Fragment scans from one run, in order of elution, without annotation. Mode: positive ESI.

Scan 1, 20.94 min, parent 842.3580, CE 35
strong (>30%): 648.207 810.174
medium (5-30%): 523.200 626.140 627.162 630.236 647.346 652.268 653.232 671.058 679.146 680.256 684.314 685.191 792.181
weak (<5%): 824.247

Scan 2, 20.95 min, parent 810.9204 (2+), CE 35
strong (>30%): 680.034 736.322 736.976 788.133 1164.483
medium (5-30%): 666.124 680.908 722.680 727.646 780.222 792.878 793.478 994.428 1065.453 1066.424 1165.512 1221.517 1222.476

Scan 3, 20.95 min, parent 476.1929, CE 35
strong (>30%): 314.158
medium (5-30%): 177.142

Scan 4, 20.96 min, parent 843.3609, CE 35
strong (>30%): 811.211
medium (5-30%): 627.384 628.288 647.296 648.424 649.246 653.341 654.282 672.078 680.322 681.193 685.148 686.260 793.161
weak (<5%): 631.262

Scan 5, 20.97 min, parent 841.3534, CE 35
strong (>30%): 647.165 652.326 679.272 684.198 809.178
medium (5-30%): 490.046 522.177 603.259 626.326 629.237 669.971 791.240 805.238
weak (<5%): 464.217 643.256

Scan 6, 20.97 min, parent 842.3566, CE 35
strong (>30%): 648.225 810.152
medium (5-30%): 626.419 627.349 630.324 647.372 652.263 653.297 671.130 679.547 680.234 684.233 685.249 792.293
weak (<5%): 644.149

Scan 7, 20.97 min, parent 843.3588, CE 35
strong (>30%): 649.155 811.145
medium (5-30%): 627.215 628.258 648.162 653.134 654.239 672.016 680.420 681.258 685.285 686.129 793.292
weak (<5%): 631.315 647.110

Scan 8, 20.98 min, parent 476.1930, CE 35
strong (>30%): 314.139
medium (5-30%): 177.078

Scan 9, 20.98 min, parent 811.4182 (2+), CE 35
strong (>30%): 680.270 736.905
medium (5-30%): 666.257 681.058 723.033 788.500 793.568 1066.476 1164.422 1165.562 1222.575
weak (<5%): 666.928 728.439 737.920 802.163 1166.569

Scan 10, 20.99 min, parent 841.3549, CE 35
strong (>30%): 647.240 652.150 679.160 684.239 809.164
medium (5-30%): 464.272 522.222 626.154 629.230 669.983 791.256
weak (<5%): 490.192 603.210 643.180

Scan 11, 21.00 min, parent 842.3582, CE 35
strong (>30%): 648.156 810.239
medium (5-30%): 523.142 627.221 647.091 652.461 653.372 671.009 679.401 680.212 684.280 685.180 792.190 809.630
weak (<5%): 465.318 626.207 630.276 644.001 824.223

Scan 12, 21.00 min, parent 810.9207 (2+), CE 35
strong (>30%): 679.794 680.482 736.291 736.961 788.051
medium (5-30%): 666.051 722.648 728.114 793.563 994.357 1065.502 1066.450 1164.517 1165.517 1221.512 1222.508
weak (<5%): 456.313 788.900 792.830

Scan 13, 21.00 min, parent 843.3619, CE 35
strong (>30%): 649.253 681.247 686.241 811.258
medium (5-30%): 627.198 628.206 631.342 648.398 653.102 654.156 680.356 685.244 793.080 810.498
weak (<5%): 524.260 605.232 647.253 672.153 679.365 684.154 825.162

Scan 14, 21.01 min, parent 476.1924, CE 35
strong (>30%): 314.143
medium (5-30%): 147.083 177.153 308.111

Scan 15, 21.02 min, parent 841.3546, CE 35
strong (>30%): 647.168 652.288 679.145 684.076 809.240
medium (5-30%): 464.270 490.178 522.247 603.116 626.304 629.175 643.187 669.994 791.252 823.129
weak (<5%): 773.179 805.211

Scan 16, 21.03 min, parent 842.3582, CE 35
strong (>30%): 648.344 680.151 685.150 810.229
medium (5-30%): 522.220 523.199 627.292 630.216 644.161 647.447 652.354 653.189 671.094 679.308 684.155 792.387 824.280
weak (<5%): 465.364 604.214 626.255 774.276 791.748

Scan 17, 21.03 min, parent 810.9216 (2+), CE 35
strong (>30%): 680.052 736.532
medium (5-30%): 666.075 680.819 722.598 737.443 787.943 788.613 793.078 1065.458 1164.502 1165.530 1221.542
weak (<5%): 793.836 1222.555

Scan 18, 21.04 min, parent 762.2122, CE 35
strong (>30%): 351.019 368.992 640.971
medium (5-30%): 273.114 315.153 381.199 398.932 479.260 487.002 605.023 623.027 640.150 744.255
weak (<5%): 417.065

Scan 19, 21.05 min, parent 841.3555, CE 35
strong (>30%): 647.227 652.199 679.152 684.139 809.186
medium (5-30%): 464.269 490.209 522.252 626.239 629.242 643.087 670.103 773.167 791.274 805.165 823.302
weak (<5%): 401.176 603.247 611.218

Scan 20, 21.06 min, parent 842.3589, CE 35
strong (>30%): 648.138 653.226 680.194 685.234 810.231
medium (5-30%): 465.213 491.220 522.213 523.205 626.186 627.345 630.134 644.117 647.271 652.374 671.174 679.289 684.161 774.230 792.247 806.196 809.561 824.089

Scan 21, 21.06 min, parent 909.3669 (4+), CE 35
strong (>30%): 868.765 875.927 880.214 889.421 891.662 893.328 894.079 1067.424 1086.391 1161.420 1163.380 1167.249 1172.845 1173.516
medium (5-30%): 861.774 864.366 867.606 871.358 873.015 882.031 884.946 887.220 895.716 896.369 1061.293 1061.924 1074.369 1080.075 1080.787 1106.437 1118.567 1129.028 1130.274 1134.520 1157.381 1158.168

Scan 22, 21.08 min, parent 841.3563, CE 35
strong (>30%): 647.154 652.235 679.322 684.209 809.173
medium (5-30%): 464.328 490.261 522.151 626.220 629.181 643.137 670.124 678.717 791.336 805.316 823.171
weak (<5%): 401.120 603.351 611.180 773.224

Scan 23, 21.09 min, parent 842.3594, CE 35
strong (>30%): 648.270 653.219 680.246 685.289 810.241
medium (5-30%): 522.250 523.157 612.216 626.463 627.225 630.209 644.275 647.371 652.328 670.797 679.162 684.549 774.204 792.249 806.208 824.134
weak (<5%): 464.189 465.193 491.287 509.097

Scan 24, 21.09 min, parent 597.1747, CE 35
strong (>30%): 287.138 288.089 289.159 451.101
medium (5-30%): 449.924 597.182
weak (<5%): 448.864

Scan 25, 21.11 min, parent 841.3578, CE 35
strong (>30%): 647.189 652.230 679.115 684.199 809.169
medium (5-30%): 464.324 490.124 522.251 603.298 611.302 626.286 629.263 643.110 670.088 773.177 791.160 805.238 823.137
weak (<5%): 401.172

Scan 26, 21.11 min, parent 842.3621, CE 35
strong (>30%): 648.348 653.163 680.214 685.195 810.181
medium (5-30%): 523.261 626.163 627.205 630.230 644.214 647.458 652.090 679.310 684.285 774.122 792.349 806.087 824.201
weak (<5%): 465.281 522.322 612.208 671.167

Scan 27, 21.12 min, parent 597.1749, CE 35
strong (>30%): 287.076 288.063 289.063
medium (5-30%): 449.010 450.247 451.042 597.183
weak (<5%): 433.174

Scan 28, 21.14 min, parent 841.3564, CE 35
strong (>30%): 647.168 652.277 679.184 684.207 791.281 809.267
medium (5-30%): 464.247 490.214 522.271 626.294 629.192 643.221 773.171 805.229 823.252
weak (<5%): 603.157 611.165 670.235 755.285

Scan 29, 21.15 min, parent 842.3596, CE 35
strong (>30%): 648.279 653.213 680.264 685.199 792.391 810.192 824.160
medium (5-30%): 464.393 465.278 491.209 523.192 626.341 627.253 630.281 644.154 647.163 652.286 671.189 679.192 684.050 756.223 774.184 788.155 791.727 806.216
weak (<5%): 490.169 508.978 522.111 604.167

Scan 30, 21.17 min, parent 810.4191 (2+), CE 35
strong (>30%): 679.796 680.457 736.389 737.009 788.051
medium (5-30%): 665.788 666.588 722.276 722.879 727.637 789.029 793.236 994.442 1065.458 1066.464 1164.498 1165.500 1221.540 1222.472
weak (<5%): 794.105

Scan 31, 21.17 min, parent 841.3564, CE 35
strong (>30%): 647.283 652.230 679.117 684.180 773.203 791.152 809.166 823.124
medium (5-30%): 464.252 608.299 626.276 629.315 634.118 666.139 755.174 787.255 805.208
weak (<5%): 489.988 669.979

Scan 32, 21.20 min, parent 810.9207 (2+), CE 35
strong (>30%): 680.044 736.550
medium (5-30%): 666.029 681.010 722.602 737.417 788.072 793.144 1065.441 1164.491 1165.528 1221.520
weak (<5%): 727.593 994.432 1066.616 1222.569

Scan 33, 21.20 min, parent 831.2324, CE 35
strong (>30%): 251.100
medium (5-30%): 272.957 291.207 309.134 355.220 397.089 523.111 559.221 580.936 667.251 685.118 701.962
weak (<5%): 234.009 315.162 813.098

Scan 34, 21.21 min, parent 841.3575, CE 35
strong (>30%): 652.195 684.267 773.242 791.181 809.281 823.252
medium (5-30%): 608.354 626.216 634.303 647.300 666.180 679.258 755.226 787.121 805.237
weak (<5%): 522.159 628.971

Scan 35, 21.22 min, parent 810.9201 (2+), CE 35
strong (>30%): 679.789 736.560
medium (5-30%): 666.056 680.463 722.577 737.378 788.066 793.205 1065.443 1164.534 1165.516 1221.563
weak (<5%): 728.137 994.378

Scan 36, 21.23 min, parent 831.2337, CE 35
strong (>30%): 251.143
medium (5-30%): 273.123 309.051 523.050 701.931 813.167
weak (<5%): 559.121 580.937 816.881

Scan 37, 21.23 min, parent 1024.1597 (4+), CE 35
strong (>30%): 976.537 980.842 998.577 1005.628 1193.054 1231.308 1307.398
medium (5-30%): 965.158 969.603 972.257 973.731 987.461 989.941 992.053 993.904 996.734 1001.053 1006.795 1102.751 1168.166 1173.403 1183.917 1201.003 1201.709 1206.383 1214.824 1218.215 1220.754 1225.400 1279.808 1285.672 1295.568 1301.437 1332.206 1334.314 1340.368

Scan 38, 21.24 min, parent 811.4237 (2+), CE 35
strong (>30%): 680.395 737.057
medium (5-30%): 666.229 723.009 728.062 736.446 788.561 793.369 794.098 1066.402 1164.503 1165.529 1166.498 1222.510
weak (<5%): 667.005 681.382 737.873 802.072 995.507 1065.396

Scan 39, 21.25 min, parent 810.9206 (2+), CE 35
strong (>30%): 680.078 736.562
medium (5-30%): 665.837 722.564 727.789 737.521 788.158 793.092 1065.289 1164.514 1165.573 1221.414 1222.506
weak (<5%): 681.012 994.397 1066.411

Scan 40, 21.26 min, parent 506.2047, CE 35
strong (>30%): 177.166 344.111
medium (5-30%): 145.048 321.153 338.997

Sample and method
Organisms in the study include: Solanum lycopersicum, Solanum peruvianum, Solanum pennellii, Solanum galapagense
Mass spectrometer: LTQ-FT (Thermo Fisher Scientific)
Sample: cultivar: LA1589; organism: Solanum pimpinellifolium; tissue: fruit
Project: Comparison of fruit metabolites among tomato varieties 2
